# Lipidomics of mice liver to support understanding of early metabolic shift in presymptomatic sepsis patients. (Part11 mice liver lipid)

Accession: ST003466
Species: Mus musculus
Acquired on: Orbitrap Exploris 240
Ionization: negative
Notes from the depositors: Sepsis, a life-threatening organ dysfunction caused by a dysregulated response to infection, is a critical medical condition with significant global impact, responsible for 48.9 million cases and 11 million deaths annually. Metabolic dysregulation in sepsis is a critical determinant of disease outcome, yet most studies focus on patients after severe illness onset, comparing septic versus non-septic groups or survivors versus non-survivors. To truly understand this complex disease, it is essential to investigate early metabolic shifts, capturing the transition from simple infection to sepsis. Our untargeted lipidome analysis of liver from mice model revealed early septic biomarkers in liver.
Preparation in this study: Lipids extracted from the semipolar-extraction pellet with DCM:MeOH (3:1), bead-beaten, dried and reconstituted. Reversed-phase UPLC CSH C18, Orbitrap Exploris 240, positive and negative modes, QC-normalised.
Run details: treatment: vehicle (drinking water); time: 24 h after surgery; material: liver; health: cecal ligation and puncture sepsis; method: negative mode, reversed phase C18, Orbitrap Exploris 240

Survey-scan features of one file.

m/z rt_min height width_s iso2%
1025.162 13.65 7.3e5 8 -
1019.221 13.76 8.0e5 4 79
943.203 13.76 6.4e5 4 51
815.178 13.77 1.2e6 4 71
593.122 13.77 7.4e5 5 41
905.228 13.77 6.0e5 4 80
941.205 13.77 5.7e5 4 -
664.588 13.81 2.7e6 4 12
654.559 13.81 1.5e6 4 41
638.573 13.81 9.6e5 4 11
732.576 13.81 7.3e5 4 -
628.544 13.81 6.0e5 4 32
677.567 13.81 5.5e5 4 13
854.672 13.84 1.0e6 4 15
859.690 13.84 5.3e5 5 14
844.643 13.84 4.5e5 4 45
965.195 13.85 5.7e5 4 -
966.196 13.85 5.6e5 4 50
828.656 13.86 5.5e5 3 14
680.575 13.89 2.4e6 4 36
707.594 13.89 1.5e6 4 11
758.591 13.89 1.1e6 3 8
703.581 13.89 1.0e6 3 13
690.604 13.90 4.2e6 5 12
664.588 13.91 1.3e6 4 10
654.560 13.91 5.3e5 4 -
1317.275 13.92 3.3e6 4 108
743.139 13.92 1.0e6 3 59
966.195 13.92 8.5e5 3 48
965.195 13.92 8.4e5 3 -
1055.244 13.92 8.3e5 3 87
378.918 13.92 4.8e5 256 -
1247.308 13.93 9.0e6 3 -
223.028 13.93 2.7e6 4 -
313.078 13.93 2.2e6 3 14
239.060 13.93 2.1e6 4 -
1237.280 13.93 1.8e6 4 -
202.079 13.93 1.4e6 4 -
1264.297 13.93 1.2e6 4 -
1316.297 13.93 1.1e6 3 -
1315.296 13.93 7.7e5 4 -
1025.162 13.93 7.2e5 4 75
1328.166 13.93 6.4e5 5 81
297.047 13.93 5.4e5 3 -
310.931 13.93 4.9e5 215 -
1116.213 13.94 1.4e6 4 67
1115.212 13.94 1.2e6 5 -
845.675 13.94 1.0e6 4 19
1337.196 13.94 4.4e5 5 105
1183.268 13.98 5.1e5 4 97
1055.245 14.03 7.3e5 4 94
965.195 14.03 5.2e5 5 81
743.139 14.04 5.1e5 6 60
678.604 14.10 9.2e5 5 10
668.575 14.10 5.0e5 5 43
1025.161 14.12 4.6e5 6 102
1402.184 14.20 4.5e5 4 79
1321.328 14.21 6.1e6 3 -
1391.297 14.21 2.5e6 5 -
223.028 14.21 2.0e6 3 -
1311.298 14.21 1.4e6 3 -
239.060 14.21 1.2e6 3 -
1339.318 14.21 1.2e6 3 69
313.078 14.21 1.1e6 3 15
1338.316 14.21 9.0e5 5 -
202.079 14.21 8.7e5 5 -
859.690 14.22 1.8e6 5 17
1389.314 14.22 6.7e5 4 -
927.678 14.22 4.8e5 5 19
1257.287 14.31 5.1e5 4 -
762.578 14.36 5.3e5 5 18
692.619 14.37 3.0e7 4 11
682.591 14.37 1.1e7 4 36
760.607 14.37 7.3e6 4 11
709.609 14.37 6.4e6 4 12
705.597 14.37 3.8e6 5 15
806.596 14.37 1.4e6 5 20
202.079 14.37 1.2e6 5 -
1330.213 14.37 4.5e5 3 75
242.943 14.38 6.8e5 367 -
666.604 14.39 3.8e6 4 10
656.575 14.39 1.5e6 5 36
734.591 14.39 9.3e5 4 16
679.582 14.40 5.4e5 4 18
1395.347 14.45 3.3e6 3 -
223.028 14.45 1.8e6 3 -
1465.316 14.45 1.4e6 5 -
1387.317 14.45 1.4e6 3 63
239.060 14.45 8.5e5 3 -
1385.318 14.45 7.8e5 3 -
1412.333 14.45 7.2e5 3 -
1463.333 14.45 4.5e5 3 -
313.078 14.45 4.4e5 3 16
694.635 14.56 1.0e6 4 15
680.619 14.66 6.7e5 4 12
1469.366 14.67 1.7e6 3 -
223.028 14.67 1.1e6 3 -
1460.337 14.67 6.2e5 3 -
239.060 14.68 4.8e5 3 -
1486.351 14.68 4.6e5 4 107
